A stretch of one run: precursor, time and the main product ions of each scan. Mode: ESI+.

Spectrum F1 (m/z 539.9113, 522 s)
- Main peaks (20-100%): 81.0325,108.0841,115.1124,117.0926,128.8353,173.1524,174.1562,175.1308,197.1004,203.1578,214.0415,231.1966,235.9212,268.1361,269.7074,290.2201,291.2224,300.2483,371.1788,371.2305,463.3723,521.3884

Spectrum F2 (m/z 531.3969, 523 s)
- Main peaks (20-100%): 95.0832,101.0934,115.0822,117.0910,118.0970,119.0961,135.0735,157.0906,173.1525,174.1622,175.1343,176.1406,199.1681,200.8662,233.1782,242.1385,266.8452,270.9721,331.2245,349.2510,404.7308,418.8371

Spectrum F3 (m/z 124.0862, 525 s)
- Main peaks (20-100%): 123.0948,124.0229,124.0392,124.0869

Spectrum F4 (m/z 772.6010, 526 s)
- Main peaks (20-100%): 115.1114,116.1105,117.0876,133.1444,151.1068,158.9600,168.1058,173.1569,173.1773,174.1507,260.8395,272.2107,298.7381,313.2061,330.2450,385.7895,415.2892,418.9066,436.3232,471.3008,540.4150,756.5506

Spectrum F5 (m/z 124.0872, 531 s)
- Main peaks (20-100%): 124.0865
- Other peaks (0-20%): 123.0797,123.0952,123.9657,124.0343,124.1650

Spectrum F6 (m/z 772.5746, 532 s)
- Main peaks (20-100%): 85.1165,115.1125,116.1127,117.0782,127.1084,130.0455,157.1209,173.1540,185.8864,191.0662,225.0335,231.2398,234.1661,269.7195,272.1970,298.7502,327.7432,327.7756,415.3223,463.3538,707.5010,744.8035

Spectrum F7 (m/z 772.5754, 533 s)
- Main peaks (20-100%): 99.0769,101.0953,115.1100,173.1540,174.1544,175.1353,185.1252,214.1520,215.1558,232.1834,233.1477,243.1667,243.1884,269.7121,270.7177,272.6996,298.7339,328.2718,342.8296,423.3695,536.9774,705.4865

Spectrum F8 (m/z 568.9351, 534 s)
- Main peaks (20-100%): 101.0953,115.1116,117.0892,173.1546,175.1345,214.1582,231.1938,233.1718,269.7183
- Other peaks (0-20%): 81.0272,91.0808,108.0862,174.1361,185.1372,224.1097,243.1741,270.2296,289.2343,291.2151,311.2489,429.2904,454.7683

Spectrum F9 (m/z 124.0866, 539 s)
- Main peaks (20-100%): 123.9625,124.0364,124.0850
- Other peaks (0-20%): 123.0928

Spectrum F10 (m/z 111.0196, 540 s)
- Main peaks (20-100%): 109.0266

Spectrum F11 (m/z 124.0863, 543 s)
- Main peaks (20-100%): 95.9324,124.0868

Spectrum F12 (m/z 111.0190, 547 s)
- Main peaks (20-100%): 97.0113,100.0151,109.0224

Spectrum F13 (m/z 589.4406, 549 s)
- Main peaks (20-100%): 101.0597,101.0980,115.0741,115.1077,117.0910,121.1051,173.1559,175.1327,185.1311,204.1512,226.9526,231.1945,234.8664,249.2435,261.2061,278.7309,330.7336,352.9115,543.7625,586.9433,587.4089,587.4391

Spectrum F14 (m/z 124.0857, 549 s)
- Main peaks (20-100%): 107.0617,124.0884

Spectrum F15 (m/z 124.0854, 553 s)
- Main peaks (20-100%): 123.9634,124.0340,124.0856

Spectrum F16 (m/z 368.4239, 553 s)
- Main peaks (20-100%): 368.4258
- Other peaks (0-20%): 80.9504,97.0671,132.9911,149.1342,156.1407,184.8916,185.0526,201.9587,211.2532,216.9309,226.9642,239.8340,252.8721,294.0398,320.8719,324.0040,333.9772,334.7151,344.9760,366.3757,366.8036

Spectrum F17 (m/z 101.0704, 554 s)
- Main peaks (20-100%): 101.0713
- Other peaks (0-20%): 75.3056

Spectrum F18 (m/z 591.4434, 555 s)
- Main peaks (20-100%): 115.1115,117.0898,118.1013,173.1535,197.1567,203.1318,214.1600,231.1956,233.1751,240.1944,243.1797,258.1821,258.8853,269.7147,269.7506,285.2064,289.2473,301.7287,330.2531,460.3698,577.6034,591.4410

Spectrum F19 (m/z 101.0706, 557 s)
- Main peaks (20-100%): 90.9367,101.0704
- Other peaks (0-20%): 98.0054

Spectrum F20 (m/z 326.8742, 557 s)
- Main peaks (20-100%): 90.9763,108.9913,134.9974,158.9637,174.0312,176.9755,226.9128,233.9013,235.8968,239.9905,251.8957,279.8998,300.8308,310.3314,325.2606
- Other peaks (0-20%): 97.9090,161.1682,211.9931,213.8642,252.1324,252.8273,309.1978

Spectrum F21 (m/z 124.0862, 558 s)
- Main peaks (20-100%): 123.1124,124.0854
- Other peaks (0-20%): 123.9653,124.1602

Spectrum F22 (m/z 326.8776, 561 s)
- Main peaks (20-100%): 90.9765,91.9749,117.0874,120.9870,128.8627,158.9606,202.9601,209.9061,210.8821,256.8900,261.8975,279.8971,281.9028,292.8480,325.2470
- Other peaks (0-20%): 215.9045,268.1010

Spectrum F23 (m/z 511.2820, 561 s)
- Main peaks (20-100%): 142.9374,160.9484,241.1936,405.7886,511.2824
- Other peaks (0-20%): 144.9759,162.9451,173.1202,185.1230,218.9267,227.0002,236.2303,257.2183,262.8989,268.2279,295.2000,306.8783,332.8846,338.7973,442.8596,465.3565,509.2373

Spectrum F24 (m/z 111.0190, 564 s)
- Main peaks (20-100%): 99.5108,108.5166

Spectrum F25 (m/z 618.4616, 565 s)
- Main peaks (20-100%): 101.0356,101.1000,115.1111,117.0889,130.1543,144.1104,173.1524,174.1556,175.1323,178.0085,204.1480,211.9122,226.9519,233.1690,282.8176,284.8102,298.7451,365.2947,391.1103,402.7381,407.3110,483.7859

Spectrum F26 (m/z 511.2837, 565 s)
- Main peaks (20-100%): 133.0849,142.9390,160.9488,175.9589,511.2863
- Other peaks (0-20%): 171.1117,184.8847,185.0145,189.1638,216.9178,226.9608,310.8921,311.2462,343.8613,352.7878,374.8804,378.8127,400.7419,416.9196,442.8672,463.8089,468.7066

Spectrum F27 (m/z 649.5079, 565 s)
- Main peaks (20-100%): 115.1108,142.9387,164.9243,175.1292,176.1303,201.8821,232.9071,238.9508,249.9246,262.1930,264.8471,311.9305,359.0772,373.2502,390.2812,398.2705,439.8060,485.3307,630.4831,646.4191,647.2499,647.4059

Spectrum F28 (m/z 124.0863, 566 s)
- Main peaks (20-100%): 124.0867
- Other peaks (0-20%): 123.9612,124.0293,124.0342,124.0413

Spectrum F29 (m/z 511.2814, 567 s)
- Main peaks (20-100%): 117.0721,142.9386,158.9702,204.9356,225.1675,228.1424,251.1676,316.2251,328.9316,342.1935,344.8759,351.1878,382.3303,409.3557,465.7719,511.2810
- Other peaks (0-20%): 160.9431,168.0776,200.9595,261.2476,340.8452,365.3425

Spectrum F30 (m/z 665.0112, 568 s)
- Main peaks (20-100%): 101.0958,115.1112,117.0916,118.0986,173.1509,233.1783,244.1659,267.2416,270.7106,272.1976,272.6996,291.2115,309.2337,330.7437,336.7249,342.9154,388.2963,408.7683,453.9758,505.3342,621.4061,621.4490

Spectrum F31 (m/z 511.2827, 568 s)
- Main peaks (20-100%): 142.9379,155.1781,160.9491,162.9346,175.8454,177.1130,208.8901,216.9200,217.0739,221.1346,264.1504,286.8029,293.1263,302.2737,342.7634,357.2034,382.3416,426.8001,434.7590,463.8171,465.7800,511.2888

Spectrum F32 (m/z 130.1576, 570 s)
- Main peaks (20-100%): 111.0179,130.1589
- Other peaks (0-20%): 100.0091,100.0787,109.9564,110.0524,111.0619,120.0287,126.9626

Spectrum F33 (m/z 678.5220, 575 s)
- Main peaks (20-100%): 111.1185,115.1100,117.0863,119.1071,233.1678,312.2637,312.7525,336.8126,341.2856,341.7963,361.2162,367.8354,379.2461,397.3564,429.2886,511.3289,583.3831,590.7067,598.9708,669.5161,676.5321,678.5215

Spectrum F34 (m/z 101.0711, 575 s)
- Main peaks (20-100%): 101.0697,101.0935

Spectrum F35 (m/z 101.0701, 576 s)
- Main peaks (20-100%): 80.2489,82.9352,101.0689
- Other peaks (0-20%): 94.8296

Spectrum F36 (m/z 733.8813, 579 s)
- Main peaks (20-100%): 76.0734,85.0981,90.9784,108.0884,117.0918,166.1272,173.1503,175.1325,226.9519,231.1852,233.1726,251.1833,279.1820,290.2542,348.8299,486.7771,601.4305,639.7313,649.4622,664.5137,669.4547,669.9752

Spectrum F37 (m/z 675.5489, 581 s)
- Main peaks (20-100%): 101.0956,113.1330,117.0895,170.2053,208.9161,233.1749,242.9004,253.2900,312.2479,336.9294,339.8146,344.6838,354.9305,367.8279,373.2463,389.2530,397.8540,412.7735,483.3575,604.6669,621.4138,670.0287

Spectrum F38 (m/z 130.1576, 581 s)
- Main peaks (20-100%): 91.0067,109.0223,111.0190,120.0307,126.9714,130.1569
- Other peaks (0-20%): 115.9625

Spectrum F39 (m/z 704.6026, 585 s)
- Main peaks (20-100%): 102.0996,117.0898,157.1210,175.1309,226.9511,238.8468,253.2186,273.1880,281.2481,282.2484,312.2225,350.2539,392.8546,418.7896,430.2868,441.6555,505.3317,618.1263,621.4306,662.5126,701.9393,704.6071

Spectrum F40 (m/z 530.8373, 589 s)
- Main peaks (20-100%): 90.9765,118.9726,131.8859,149.0102,158.9666,205.1150,226.9516,233.1085,296.8603,320.7520,352.7990,362.9413,418.9192,420.8296,465.2314,511.3067,528.4576
- Other peaks (0-20%): 209.9259,216.9218,297.2490,345.7957,396.0045

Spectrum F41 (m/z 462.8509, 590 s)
- Main peaks (20-100%): 85.1035,90.9741,111.9730,113.1310,158.9619,174.9871,226.9517,256.9532,268.8267,283.1452,294.9262,346.7943,418.1543
- Other peaks (0-20%): 82.9895,114.8905,150.0700,268.9017,303.0623,325.8668,383.2752,394.7315,447.4008

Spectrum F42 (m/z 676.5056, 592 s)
- Main peaks (20-100%): 85.1034,101.0944,115.1108,117.0882,173.1500,175.1331,176.1379,203.8978,226.9483,281.2380,284.8064,285.8171,356.7862,362.9027,371.3049,403.7579,435.8204,442.8789,448.3005,450.7662,583.3791,609.7064

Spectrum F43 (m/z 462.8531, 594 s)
- Main peaks (20-100%): 90.9763,99.1178,107.9625,158.9591,183.2129,184.8850,221.1381,226.9479,239.1417,270.9663,296.8656,302.8414,326.8849,435.9629,461.2742
- Other peaks (0-20%): 159.0907,316.8126,326.9412,350.2873,394.8862,417.1557,439.3690

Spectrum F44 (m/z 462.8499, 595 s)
- Main peaks (20-100%): 82.9878,90.9728,142.9650,158.9675,173.1463,182.8445,183.2048,184.8958,200.9485,217.8718,226.9528,227.9536,228.9571,256.9633,265.1956,284.8409,291.2139,292.8615,293.0588,296.8656,320.1510,346.7856

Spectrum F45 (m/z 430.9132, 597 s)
- Main peaks (20-100%): 90.9771,158.9631,226.9509
- Other peaks (0-20%): 140.0704,159.9619,188.9263,226.0457,227.9594,250.8844,294.9342,295.0940,306.9026,311.3063,312.8972,316.7701,319.0373,330.1734,332.1740,362.9324,363.2144,385.1462,429.2963

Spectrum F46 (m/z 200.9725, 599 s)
- Main peaks (20-100%): 155.9755,160.9828,200.9727
- Other peaks (0-20%): 88.9498,100.9399,114.9526,116.9756,122.1202,137.9693,138.9693,157.9819,159.9431,159.9694,161.9758,165.9635,177.9812,179.9837,182.9695,184.9841,185.1474,195.9862,196.9391

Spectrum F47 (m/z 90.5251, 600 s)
- Main peaks (20-100%): 79.0163,88.0229
- Other peaks (0-20%): 78.9330,78.9948,79.0295,87.0027,88.0016,89.0209

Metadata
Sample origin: Homo sapiens
Instrument: maXis
Sample: clinical group: healthy; material: skin swab, Face; method: C18 positive ESI, maXis Q-TOF; treatment: personal products resumed; time: week 9
Project: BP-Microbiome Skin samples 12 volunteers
